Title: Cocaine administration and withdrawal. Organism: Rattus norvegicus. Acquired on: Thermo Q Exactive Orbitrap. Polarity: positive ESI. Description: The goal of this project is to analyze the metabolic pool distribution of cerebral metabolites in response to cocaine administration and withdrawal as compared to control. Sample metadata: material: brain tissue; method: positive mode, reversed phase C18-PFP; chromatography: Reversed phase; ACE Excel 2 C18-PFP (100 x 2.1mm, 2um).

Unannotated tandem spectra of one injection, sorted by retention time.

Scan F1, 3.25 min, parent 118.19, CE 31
72.09 100

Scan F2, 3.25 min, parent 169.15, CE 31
137.01 4
141.04 6
150.10 62
151.10 100

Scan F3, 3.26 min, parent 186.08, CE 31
110.10 87
111.14 9
123.07 28
125.07 6
126.05 9
138.25 4
139.15 19
140.17 29
141.14 7
143.13 7
149.14 8
150.27 5
151.16 13
153.05 8
154.02 7
156.33 4
157.12 21
158.10 6
167.04 99
168.23 54
169.00 100
170.03 19

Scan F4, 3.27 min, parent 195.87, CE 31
163.89 100
177.10 6
178.07 6

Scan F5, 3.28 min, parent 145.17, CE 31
85.10 100
86.15 6
89.10 21
98.08 4
99.17 10
103.15 5
127.03 82

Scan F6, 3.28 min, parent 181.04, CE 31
133.15 62
134.17 95
135.10 25
148.95 100
152.17 7
162.06 15
163.05 27
164.15 16

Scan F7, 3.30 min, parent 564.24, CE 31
547.20 100

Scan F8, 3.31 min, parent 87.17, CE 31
69.09 100

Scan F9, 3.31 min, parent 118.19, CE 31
72.09 100

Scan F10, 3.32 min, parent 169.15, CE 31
123.23 4
137.06 6
141.10 30
150.16 76
151.11 100

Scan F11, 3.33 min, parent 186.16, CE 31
110.08 62
111.15 7
123.16 24
125.09 5
126.06 8
138.13 4
139.10 14
140.14 9
141.13 6
143.10 6
149.12 6
150.92 15
153.04 5
154.06 9
157.06 12
158.08 5
167.07 79
168.33 42
169.07 100
170.10 17

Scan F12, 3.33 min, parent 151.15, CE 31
107.11 5
123.11 100
124.11 24

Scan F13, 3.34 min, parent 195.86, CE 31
163.93 100
177.02 6
178.07 5

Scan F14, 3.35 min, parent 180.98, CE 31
133.16 59
134.13 100
135.10 25
148.96 34
152.10 6
162.03 9
163.11 25

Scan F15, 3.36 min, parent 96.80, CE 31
55.14 49
67.11 10
69.05 99
79.17 100

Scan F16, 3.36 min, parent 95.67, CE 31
67.13 100
68.20 19
77.20 8

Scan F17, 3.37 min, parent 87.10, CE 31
69.09 100

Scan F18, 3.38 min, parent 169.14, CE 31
123.20 5
124.10 6
137.02 7
141.15 7
150.18 73
151.12 100

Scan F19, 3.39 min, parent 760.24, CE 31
270.21 19
330.24 22
333.08 13
387.22 65
583.35 78
584.39 20
593.90 63
594.56 44
604.39 15
648.90 15
649.69 30
658.01 34
686.28 15
692.72 17
696.36 18
701.50 100
702.47 13
737.06 13
742.14 36
742.95 19
750.80 20
751.48 12

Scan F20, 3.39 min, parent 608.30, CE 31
591.20 100

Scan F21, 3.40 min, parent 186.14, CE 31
98.14 6
110.10 19
123.11 6
139.19 5
157.13 4
166.23 5
167.15 100
168.24 29
169.06 27
170.10 6

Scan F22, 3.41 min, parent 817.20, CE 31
270.13 13
302.10 23
319.18 92
330.26 16
387.23 77
429.22 14
447.17 51
583.34 97
584.40 32
594.13 35
648.86 16
658.13 36
672.35 17
696.38 29
731.59 34
750.13 23
758.36 94
759.03 100
760.16 38
783.49 14
799.33 82
800.14 62

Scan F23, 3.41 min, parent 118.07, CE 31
72.09 100

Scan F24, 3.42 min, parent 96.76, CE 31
55.15 37
67.28 9
69.07 85
79.11 100

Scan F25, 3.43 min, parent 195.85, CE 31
163.91 100
177.07 8
178.08 9

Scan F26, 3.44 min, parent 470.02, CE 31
396.10 100
397.06 28
423.16 21
424.07 7
451.09 10
452.08 25
453.10 7

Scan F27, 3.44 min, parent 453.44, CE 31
209.22 12
210.16 4
226.21 7
336.25 7
435.34 100
436.37 33

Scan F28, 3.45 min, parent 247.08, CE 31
144.14 100
203.12 25
229.10 12

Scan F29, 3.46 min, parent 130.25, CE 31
57.10 36
71.07 100
84.10 18
102.16 7
111.00 4
112.07 13
113.06 13

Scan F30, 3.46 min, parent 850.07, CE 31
631.73 19
660.25 10
723.45 12
724.23 8
742.87 14
745.85 11
752.10 67
752.95 15
759.56 10
769.81 8
775.74 35
776.49 17
779.00 12
783.64 10
785.08 100
786.09 25
805.75 13
809.36 18
828.59 12
832.13 51
834.05 10
837.61 28
